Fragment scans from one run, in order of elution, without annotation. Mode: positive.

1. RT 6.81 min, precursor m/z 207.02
top, >50%: 115.9643
high, 15-50%: 133.9748	176.0832
mid, 4-15%: 191.0703
low, <4%: 63.9579	81.0704	116.9733	142.9749	147.0805	151.0757	156.9907	161.0599	163.0757	165.9911	175.0756	184.0016	192.0419	192.0751

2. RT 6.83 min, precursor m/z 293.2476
top, >50%: 67.0549	81.0704	83.0860	93.0703	95.0496	95.0859	107.0858	121.1013	135.1168	151.1117
high, 15-50%: 55.0549	57.0706	69.0705	79.0548	97.1016	109.1014	163.1118	165.1275

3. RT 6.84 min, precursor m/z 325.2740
top, >50%: 67.0548	81.0704	95.0859	109.1014
high, 15-50%: 57.0706	123.1169
mid, 4-15%: 55.0549	69.0705	83.0859	93.0703	97.1014	107.0858	119.0855	121.1014	127.1119	135.1165	137.1325	149.1326

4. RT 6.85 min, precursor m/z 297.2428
top, >50%: 57.0706	67.0549	69.0706	71.0861	81.0704	95.0859
high, 15-50%: 55.0549	83.0860	93.0703	97.1016	107.0858	109.1015	121.1015	123.1168	135.1170	141.1275	169.1223	183.1378

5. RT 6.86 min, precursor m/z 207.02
top, >50%: 115.9643
high, 15-50%: 133.9747
mid, 4-15%: 176.0832	191.0702
low, <4%: 81.0705	116.9729	142.9749	147.0802	156.9909	161.0596	163.0754	165.9906	175.0755	177.0878	179.0704	184.0017	192.0418	192.0744

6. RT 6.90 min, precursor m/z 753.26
top, >50%: 83.0860	105.0338	167.1430
high, 15-50%: 55.0549	69.0341	69.0705	97.1015	168.1464
mid, 4-15%: 57.0706	84.0893	106.0372	319.0469	347.0413
low, <4%: 71.0862	95.0495	279.0166	307.0100	411.3625

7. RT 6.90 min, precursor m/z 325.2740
top, >50%: 67.0548	81.0704	95.0859
high, 15-50%: 57.0706	69.0705	71.0861	83.0860	109.1015	121.1015	123.1169
mid, 4-15%: 55.0549	79.0546	93.0702	97.1013	107.0859	135.1168	149.1321	153.1274

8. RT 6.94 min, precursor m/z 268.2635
top, >50%: 57.0706	69.0705	83.0860	97.1015
high, 15-50%: 55.0549	71.0861	81.0704	95.0859	97.0652	100.0760	107.0858	109.1014	111.0807	111.1170	114.0915	121.1013	135.1168	149.1324

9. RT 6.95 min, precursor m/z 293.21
top, >50%: 95.0494	151.1116
high, 15-50%: 55.0549	67.0548	69.0705	71.0861	81.0703	83.0859	93.0702	95.0859	97.1015	107.0858	109.1014	121.1012	149.0959	163.1114	293.2106
mid, 4-15%: 57.0705

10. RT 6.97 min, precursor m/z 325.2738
top, >50%: 67.0548	81.0704	83.0860	95.0859
high, 15-50%: 55.0549	57.0706	69.0704	71.0861	79.0547	93.0701	97.1015	107.0858	109.1015	121.1013	135.1165	149.1323	167.1427	197.1529

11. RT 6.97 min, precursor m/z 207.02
top, >50%: 115.9642
high, 15-50%: 133.9746	191.0701
mid, 4-15%: 116.9728	176.0831
low, <4%: 81.0704	95.0858	142.9747	147.0803	156.9904	161.0595	163.0750	175.0751	177.0890	179.0705	184.0015	192.0415	192.0749

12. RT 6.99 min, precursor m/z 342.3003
top, >50%: 86.0605
high, 15-50%: 104.0709
mid, 4-15%: 57.0706	71.0861	87.0445	95.0858
low, <4%: 55.0549	67.0549	69.0340	69.0705	81.0704	83.0860	85.1016	87.0637	97.1014	109.1013	240.2319

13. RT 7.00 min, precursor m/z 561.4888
top, >50%: 67.0549	81.0704	95.0860	109.1015
high, 15-50%: 55.0549	57.0706	69.0705	71.0861	83.0861	93.0703	97.1016	107.0859	119.0858	121.1014	123.1170	133.1012	135.1170
mid, 4-15%: 149.1325

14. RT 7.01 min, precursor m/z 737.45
top, >50%: 189.0056	337.1676
high, 15-50%: 167.0365	170.9952	174.9900	181.0521	185.0106	195.0679	199.0262	203.0213	215.0212	225.0422	229.0371	239.0574	253.0731	335.1580	336.1705
mid, 4-15%: 211.0263

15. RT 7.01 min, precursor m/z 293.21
top, >50%: 81.0704	95.0495	151.1117
high, 15-50%: 55.0549	57.0706	67.0549	69.0704	83.0860	93.0703	95.0859	107.0858	109.1014	149.0961	163.1116	165.1273	179.1430	247.2052	293.2115

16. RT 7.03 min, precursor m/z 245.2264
top, >50%: 81.0704	95.0860	119.0857	121.1014	133.1013	147.1168	161.1325	245.2264
high, 15-50%: 67.0549	91.0547	93.0703	105.0702	107.0858	109.1015	135.1169	149.1325	163.1481	175.1481

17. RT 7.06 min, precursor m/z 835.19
top, >50%: 105.0337
high, 15-50%: 291.0328	317.0489
mid, 4-15%: 69.0341	95.0494	101.0235	275.0394	277.0176	278.9969	292.0379	302.0251	303.0316	305.0126	305.0490	316.0411	319.0268	327.0334	345.0438

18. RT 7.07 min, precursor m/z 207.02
top, >50%: 115.9643
high, 15-50%: 133.9747
mid, 4-15%: 176.0831	191.0703
low, <4%: 81.0704	95.0860	109.1015	116.9732	142.9748	147.0804	156.9903	161.0595	163.0753	165.9905	175.0752	184.0014	192.0424	192.0756

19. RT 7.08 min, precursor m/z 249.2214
top, >50%: 67.0548	81.0704	95.0859	109.1014	231.2106
high, 15-50%: 57.0705	69.0704	93.0704	107.0857	119.0857	121.1013	123.1169	133.1012	135.1167	147.1167	149.1322	161.1321	249.2237

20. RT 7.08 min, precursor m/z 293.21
top, >50%: 95.0495	151.1117
high, 15-50%: 55.0549	57.0706	67.0548	69.0705	71.0861	81.0704	83.0859	93.0703	95.0859	107.0859	109.1014	121.1014	149.0961	163.1116	247.2056	293.2105

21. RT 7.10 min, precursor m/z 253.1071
top, >50%: 133.0648	178.0623	193.0859
high, 15-50%: 57.0706	95.0859	161.0598	162.0674	163.0390	179.0701	191.0338	194.0932	195.0653	206.0572	207.0651	210.0884	221.0809	222.0879	223.0600

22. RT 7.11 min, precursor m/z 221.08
top, >50%: 133.0649	206.0574	221.0806
high, 15-50%: 160.0519	178.0623	188.0469	191.0339	193.0860
mid, 4-15%: 81.0703	95.0861	105.0703	134.0684	146.0362	161.0598	162.0678	163.0387	177.0542	207.0616

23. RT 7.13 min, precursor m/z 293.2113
top, >50%: 95.0496	151.1117
high, 15-50%: 67.0549	81.0704	95.0860	149.0960	163.1117
mid, 4-15%: 55.0549	71.0862	79.0548	83.0861	93.0703	107.0858	109.1014	119.0858	121.1013	177.1275	293.2110

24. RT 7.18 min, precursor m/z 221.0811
top, >50%: 133.0650	193.0861	206.0575	221.0808
high, 15-50%: 160.0520	162.0677	163.0390	178.0625	191.0340
mid, 4-15%: 81.0704	105.0703	118.0415	146.0363	161.0599	174.0310	188.0470	189.0547	207.0634

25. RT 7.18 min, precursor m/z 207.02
top, >50%: 115.9642
high, 15-50%: 133.9746	176.0831
mid, 4-15%: 191.0702
low, <4%: 74.9377	116.9730	142.9749	147.0806	151.0753	156.9906	161.0597	163.0751	165.9906	175.0751	177.0875	184.0016	192.0418	192.0749

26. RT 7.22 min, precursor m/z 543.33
top, >50%: 163.0753	191.0702
high, 15-50%: 214.0600	245.0784	483.3814
mid, 4-15%: 81.0705	95.0859	131.0492	135.0806	148.0520	192.0747	199.0368	215.0672	223.0960	484.3843
low, <4%: 69.0705	107.0495	164.0787

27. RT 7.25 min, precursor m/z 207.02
top, >50%: 115.9644
high, 15-50%: 133.9748
mid, 4-15%: 176.0833	191.0704
low, <4%: 95.0859	116.9719	138.9798	142.9748	147.0804	156.9906	161.0597	163.0755	165.9904	175.0752	184.0018	192.0423	192.0756

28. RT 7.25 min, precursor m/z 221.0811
top, >50%: 133.0649	178.0626	193.0860	221.0807
high, 15-50%: 161.0598	162.0675	163.0389	191.0340	206.0575
mid, 4-15%: 105.0703	118.0416	146.0364	160.0520	174.0316	176.0469	188.0470	189.0547	207.0634

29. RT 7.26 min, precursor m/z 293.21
top, >50%: 95.0495	151.1116
high, 15-50%: 55.0549	57.0706	67.0548	69.0704	71.0861	79.0548	81.0703	83.0860	93.0702	95.0859	107.0858	109.1014	121.1013	149.0959	163.1117	293.2103

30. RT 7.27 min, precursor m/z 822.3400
top, >50%: 121.0285
high, 15-50%: 105.0337
mid, 4-15%: 95.0858	122.0317	199.0755	211.0750	227.0699	257.0806
low, <4%: 65.0391	81.0703	93.0701	106.0371	121.1012	187.0752	195.1737	215.0701	229.0859	239.0693

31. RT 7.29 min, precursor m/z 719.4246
top, >50%: 719.4245
high, 15-50%: 441.2364
mid, 4-15%: 370.1988
low, <4%: 94.0267	105.0341	163.0480	301.1784	442.2410

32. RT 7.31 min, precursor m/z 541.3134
top, >50%: 163.0751	191.0699
high, 15-50%: 214.0596	245.0779
mid, 4-15%: 103.0541	131.0491	135.0805	148.0510	192.0749	199.0363	215.0670	223.0957	319.2227
low, <4%: 81.0703	107.0493	164.0787	176.0465	481.3640

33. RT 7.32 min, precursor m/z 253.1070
top, >50%: 133.0649	178.0625	193.0860
high, 15-50%: 161.0597	162.0676	163.0389	179.0702	191.0340	195.0652	206.0574	207.0649	210.0888	221.0808	222.0879	223.0601
mid, 4-15%: 189.0545	194.0919	238.0830

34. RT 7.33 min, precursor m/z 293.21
top, >50%: 95.0496	151.1118
high, 15-50%: 67.0549	81.0704	95.0859	149.0962	163.1117	293.2109
mid, 4-15%: 55.0550	57.0707	71.0862	79.0549	83.0861	93.0703	107.0859	109.1015	165.1277	177.1276

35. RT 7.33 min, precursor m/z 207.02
top, >50%: 115.9643
high, 15-50%: 133.9747	176.0833
mid, 4-15%: 191.0703	192.0768
low, <4%: 116.9733	142.9749	147.0805	151.0756	156.9905	161.0596	163.0754	165.9913	175.0755	177.0549	177.0888	179.0703	184.0017

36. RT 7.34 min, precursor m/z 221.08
top, >50%: 133.0648	178.0623	193.0858	221.0804
high, 15-50%: 161.0596	162.0675	163.0387	188.0466	191.0338	206.0573
mid, 4-15%: 95.0859	105.0702	146.0363	160.0517	174.0310	177.0542	189.0541	207.0642

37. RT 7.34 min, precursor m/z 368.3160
top, >50%: 326.3051
high, 15-50%: 60.0451	69.0704	83.0860	97.1015	308.2946
mid, 4-15%: 55.0549	57.0705	67.0548	81.0704	95.0859	109.1013	111.1169	121.1012	142.1589	182.1539	200.1644	327.3081

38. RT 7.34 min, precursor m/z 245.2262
top, >50%: 245.2262
high, 15-50%: 81.0703	93.0703	95.0858	107.0857	109.1013	119.0856	121.1013	123.1168	133.1012	135.1168	147.1168	149.1324	161.1324	163.1481	175.1480	189.1637	203.1797

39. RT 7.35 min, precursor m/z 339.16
top, >50%: 191.0012
high, 15-50%: 132.9958	159.0114	169.0324	171.0115	172.9904	173.0268	176.9856	187.0062	189.0060	201.0219	205.0169	227.0376
mid, 4-15%: 144.9957	167.0165	185.0274	190.0094	203.0014

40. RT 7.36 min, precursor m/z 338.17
top, >50%: 174.9905	189.0061
high, 15-50%: 131.0006	143.0004	157.0162	165.0215	167.0370	169.0162	170.9954	171.0319	176.9859	183.0319	185.0112	187.0067	191.0012	199.0268	203.0217	225.0425

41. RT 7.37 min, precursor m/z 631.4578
top, >50%: 319.2250
high, 15-50%: 335.2198	631.4570
mid, 4-15%: 81.0708	95.0864	317.2087	318.2144	320.2289	333.2034	336.2234	353.2318	613.4442
low, <4%: 83.0863	109.1021	334.2077	335.1808	337.2378	351.1782

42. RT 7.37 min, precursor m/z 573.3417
top, >50%: 221.0813	244.0712
high, 15-50%: 133.0651	193.0865	229.0476
mid, 4-15%: 81.0705	161.0601	162.0675	178.0630	206.0581	206.0943	214.0603	222.0856	245.0770	253.1071	275.0891
low, <4%: 189.0552	215.0685

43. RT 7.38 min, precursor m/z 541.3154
top, >50%: 191.0708
high, 15-50%: 89.0604	163.0758	214.0606	245.0791
mid, 4-15%: 81.0707	131.0496	133.0861	176.0475	192.0767	199.0373	206.0937	215.0681	319.2255	481.3687
low, <4%: 135.0807	148.0521	223.0970

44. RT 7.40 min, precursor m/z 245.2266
top, >50%: 81.0703	95.0859	119.0857	121.1013	133.1012	147.1167	161.1323	245.2263
high, 15-50%: 67.0548	91.0545	93.0703	105.0701	107.0858	109.1014	135.1168	163.1479	175.1480	189.1635

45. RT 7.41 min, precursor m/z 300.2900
top, >50%: 57.0706	69.0705	83.0860	97.1016
high, 15-50%: 55.0550	67.0549	71.0862	81.0704	85.1017	95.0860	100.0760	111.1172	121.1014	135.1169
mid, 4-15%: 93.0702	107.0859	109.1015	114.0917

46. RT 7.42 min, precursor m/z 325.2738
top, >50%: 57.0706	81.0704	95.0860	169.1223
high, 15-50%: 67.0549	109.1015	123.1170	127.1118	135.1169
mid, 4-15%: 69.0705	79.0546	83.0859	93.0702	97.1015	107.0858	121.1013	153.1273	155.1430

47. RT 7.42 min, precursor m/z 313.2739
top, >50%: 57.0706	71.0861
high, 15-50%: 57.0342	81.0704	83.0860	85.1017	95.0859	109.1015
mid, 4-15%: 55.0550	67.0548	69.0704	89.0601	97.1016	103.0756	123.1169	313.2744
low, <4%: 137.1326	257.2461

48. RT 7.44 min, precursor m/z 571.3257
top, >50%: 221.0809	244.0708
high, 15-50%: 133.0650	161.0599	193.0861	229.0474
mid, 4-15%: 89.0603	162.0678	178.0624	189.0549	206.0577	206.0936	214.0602	215.0680	222.0851	245.0762	253.1074	275.0885

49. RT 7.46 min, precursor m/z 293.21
top, >50%: 81.0704	95.0495	95.0860	151.1117
high, 15-50%: 55.0550	67.0549	71.0862	79.0548	83.0861	93.0703	107.0859	109.1014	121.1013	149.0960	163.1117	165.1275	293.2106
mid, 4-15%: 69.0705

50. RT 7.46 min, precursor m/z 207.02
top, >50%: 115.9643
high, 15-50%: 133.9747	176.0832
mid, 4-15%: 191.0701
low, <4%: 74.9379	116.9719	142.9747	147.0803	151.0748	156.9904	161.0594	163.0752	165.9909	175.0752	177.0885	184.0013	192.0416	192.0760

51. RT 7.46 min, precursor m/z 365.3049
top, >50%: 55.0549	69.0704	81.0703	83.0859	95.0858	97.1014
high, 15-50%: 57.0705	67.0548	71.0861	91.0546	93.0702	105.0701	107.0857	109.1013	119.0856	121.1012	133.1011	147.1166

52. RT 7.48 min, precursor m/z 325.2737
top, >50%: 57.0706	67.0548	69.0705	71.0862	81.0704	95.0859	121.1015	153.1274	183.1380
high, 15-50%: 55.0549	79.0548	83.0861	93.0702	107.0859	109.1015	123.1171	135.1169	141.1275

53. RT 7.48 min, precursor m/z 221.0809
top, >50%: 133.0649	178.0625	193.0860	221.0804
high, 15-50%: 161.0597	162.0676	163.0388	188.0470	191.0340	206.0574
mid, 4-15%: 105.0703	134.0681	146.0365	160.0521	174.0309	177.0544	189.0543	207.0642

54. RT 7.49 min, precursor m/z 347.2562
top, >50%: 347.2560
mid, 4-15%: 55.0548	69.0706	81.0703	95.0860	97.1015	107.0860	109.1015	121.1014	229.8974
low, <4%: 67.0546	83.0860	89.0601	93.0703	119.0857	123.1174

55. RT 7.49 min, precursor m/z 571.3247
top, >50%: 221.0810	244.0709
high, 15-50%: 89.0602	133.0650	193.0861	214.0602	229.0473	245.0768
mid, 4-15%: 161.0598	178.0627	189.0549	206.0576	206.0938	215.0679	222.0854	253.1076	275.0891	319.2245

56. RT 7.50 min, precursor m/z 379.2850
top, >50%: 67.0549	81.0705	95.0860
high, 15-50%: 55.0550	69.0706	79.0548	83.0861	93.0704	107.0859	109.1016	121.1015	123.1171
mid, 4-15%: 57.0707	91.0547	97.1017	105.0703	119.0858	133.1013

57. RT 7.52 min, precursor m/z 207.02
top, >50%: 115.9645
high, 15-50%: 133.9749	176.0835	191.0706
mid, 4-15%: 161.0599	163.0754	175.0757	177.0885	192.0759
low, <4%: 116.9732	133.0653	142.9752	147.0806	151.0758	156.9908	165.9913	177.0551	184.0020

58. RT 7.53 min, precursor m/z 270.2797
top, >50%: 270.2796
high, 15-50%: 88.0763
mid, 4-15%: 57.0707	71.0863	74.0608	102.0919
low, <4%: 69.0706	83.0863	85.1018	95.0862	97.1018	109.1017	116.1074	130.1234	158.1543	208.0879	238.0835	243.0579

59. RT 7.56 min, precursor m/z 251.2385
top, >50%: 67.0552	69.0709	81.0709	83.0865	95.0865	97.1021	109.1021	121.1021	135.1177
high, 15-50%: 55.0553	57.0709	91.0585	93.0708	107.0865	123.1177	149.1335	233.2278	251.2382

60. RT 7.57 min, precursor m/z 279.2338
top, >50%: 67.0555	81.0712	95.0868
high, 15-50%: 55.0555	57.0712	69.0712	79.0556	83.0868	93.0712	107.0869	109.1025	121.1025	123.1181	135.1181	245.0384
mid, 4-15%: 71.0868	97.1025	149.0248

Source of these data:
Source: Euphorbiaceae
Instrument: Q-Exactive Plus
Preparation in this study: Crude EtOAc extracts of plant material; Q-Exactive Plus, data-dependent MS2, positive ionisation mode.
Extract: ethyl acetate
Material: plant crude extract
Method: Q-Exactive Plus, ddMS2, positive mode
Setting: New Caledonia
Study: New Caledonian Euphorbiaceae part1
